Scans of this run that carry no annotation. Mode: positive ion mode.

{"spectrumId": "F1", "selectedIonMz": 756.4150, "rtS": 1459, "mz": [183.0991, 237.1441, 263.1251, 295.1869, 361.1305, 377.2295, 379.1405, 387.1076, 419.1335, 433.1864, 495.2622, 495.3294, 496.3321, 591.3841, 633.3271, 691.4376, 691.9409, 692.4409, 692.9443, 693.4415, 707.4022, 708.4058], "int": [16, 17, 11, 20, 16, 8, 13, 11, 20, 12, 5, 30, 10, 13, 5, 100, 43, 57, 11, 10, 16, 8]}

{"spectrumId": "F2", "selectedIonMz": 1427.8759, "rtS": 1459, "mz": [104.1071, 395.1152, 723.3771, 724.3802, 805.4138, 813.4695, 1359.8879, 1360.8900], "int": [4, 9, 14, 5, 4, 4, 100, 75]}

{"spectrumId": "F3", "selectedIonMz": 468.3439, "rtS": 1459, "mz": [58.0658, 72.0813, 86.0970, 104.1073, 105.1104, 184.0732, 327.2887, 328.2924, 468.3448], "int": [5, 5, 5, 100, 4, 15, 31, 7, 16]}

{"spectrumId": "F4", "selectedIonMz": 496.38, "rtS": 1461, "mz": [104.1073, 184.0731, 185.0766, 478.3283], "int": [66, 100, 5, 8]}

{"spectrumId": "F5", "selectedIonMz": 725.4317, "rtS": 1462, "mz": [691.4384, 691.9396, 692.4409, 692.9414], "int": [100, 80, 40, 8]}

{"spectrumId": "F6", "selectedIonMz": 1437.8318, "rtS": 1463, "mz": [104.1072, 295.0623, 345.0766, 367.1559, 391.1551, 393.1725, 395.1139, 411.1839, 617.2747, 675.3187, 705.3641, 723.3755, 724.3845, 741.3881, 805.4164, 806.4295, 1013.5240, 1031.5314, 1359.8762, 1360.8840, 1361.8821, 1362.8878], "int": [12, 17, 13, 20, 19, 6, 26, 13, 12, 7, 32, 100, 24, 7, 29, 11, 7, 13, 17, 26, 20, 13]}

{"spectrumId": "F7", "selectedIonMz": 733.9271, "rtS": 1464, "mz": [107.9671, 409.0248, 691.4386, 691.9398, 692.4411, 692.9434, 693.4502], "int": [36, 6, 100, 86, 46, 16, 5]}

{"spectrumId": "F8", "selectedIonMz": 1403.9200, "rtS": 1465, "mz": [104.1074, 118.0615, 173.0861, 266.7904, 458.2388, 495.3305, 673.4680, 855.3532, 877.4331, 1177.7095, 1403.9152], "int": [15, 3, 3, 3, 4, 4, 4, 3, 3, 4, 100]}

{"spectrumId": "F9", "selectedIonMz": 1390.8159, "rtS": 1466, "mz": [104.1074, 263.0369, 295.0638, 345.0781, 362.0807, 363.0895, 367.1571, 394.1073, 395.1139, 396.1201, 409.1687, 411.1834, 438.1320, 537.2175, 705.3637, 722.3675, 723.3769, 740.3840, 805.4105, 1013.5329, 1359.8828, 1360.8964], "int": [6, 19, 28, 29, 5, 13, 5, 22, 100, 16, 13, 7, 29, 5, 7, 6, 39, 7, 13, 17, 6, 7]}

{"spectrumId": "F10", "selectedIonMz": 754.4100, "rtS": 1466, "mz": [373.1786, 373.6793, 382.1821, 382.6859, 423.2035, 423.7061, 493.2460, 691.4380, 691.9404, 692.4441, 707.4023, 708.4067], "int": [14, 6, 9, 7, 13, 11, 9, 100, 56, 30, 17, 7]}

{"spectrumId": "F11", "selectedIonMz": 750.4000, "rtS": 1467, "mz": [138.9063, 140.9034, 295.1875, 495.3293, 577.5199, 578.5233, 691.4377, 691.9402, 692.4396, 692.9435, 693.4410], "int": [16, 15, 6, 7, 15, 8, 100, 73, 42, 14, 5]}

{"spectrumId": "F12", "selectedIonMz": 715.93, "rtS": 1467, "mz": [109.1016, 121.1015, 183.1374, 237.2213, 265.2525, 575.5028, 576.5045, 688.4291, 688.9343, 689.4023, 691.4413, 699.4214, 707.4040, 708.4086], "int": [4, 5, 6, 4, 4, 100, 17, 12, 10, 7, 14, 4, 26, 8]}

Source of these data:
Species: Theonella swinhoei
MS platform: Q Exactive
Preparation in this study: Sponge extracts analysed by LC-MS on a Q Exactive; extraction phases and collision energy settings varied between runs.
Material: sponge tissue
Title: Theonella swinhoei (white chemotype)
Accession: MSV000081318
